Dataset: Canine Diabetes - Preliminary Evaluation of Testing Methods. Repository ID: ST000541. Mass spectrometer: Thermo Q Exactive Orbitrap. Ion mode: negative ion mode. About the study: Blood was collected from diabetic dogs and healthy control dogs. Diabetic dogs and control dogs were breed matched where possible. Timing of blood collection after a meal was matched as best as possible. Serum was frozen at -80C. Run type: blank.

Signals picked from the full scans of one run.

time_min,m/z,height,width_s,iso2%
4.84,91.0258,2.5e4,8,-
4.84,350.8909,2.4e4,2,-
4.84,211.9810,2.3e4,2,-
4.86,118.9922,2.6e4,4,-
4.86,250.9423,3.0e4,1,-
4.87,244.9283,3.0e4,7,-
4.88,88.9013,9.9e4,3,-
4.88,146.0095,2.6e4,2,-
4.90,255.8221,3.0e4,12,-
4.90,524.8631,3.0e4,6,-
4.90,128.9595,2.9e4,2,-
4.90,446.8987,2.6e4,2,-
4.93,78.9584,2.5e4,2,-
4.93,308.9303,3.5e4,8,-
4.94,89.0748,1.1e5,2,-
4.94,88.8993,1.1e5,1,-
4.95,530.8800,4.7e4,69,-
4.95,113.0242,2.4e4,3,-
4.95,270.9941,2.4e4,4,-
4.96,260.8975,2.9e4,3,-
4.96,290.9331,2.9e4,10,-
4.98,419.9064,2.6e4,2,-
4.98,230.9756,3.9e4,8,-
4.98,346.8881,2.5e4,1,-
4.99,88.8991,1.2e5,3,-
5.00,162.9883,4.7e4,113,-
5.00,89.0748,1.3e5,2,-
5.00,307.9289,1.0e5,316,-
5.02,258.9152,2.9e4,4,-
5.03,227.9004,2.3e4,1,-
5.04,78.9585,2.6e4,3,-
5.05,92.0066,1.6e5,14,-
5.05,89.0765,7.1e4,4,-
5.06,330.9233,5.0e4,164,-
5.07,128.0353,2.7e4,4,-
5.09,244.9281,3.3e4,4,-
5.09,434.8691,2.3e4,1,-
5.11,117.0192,3.5e4,1,-
5.12,252.9836,3.0e4,3,-
5.12,150.9627,1.0e5,327,-
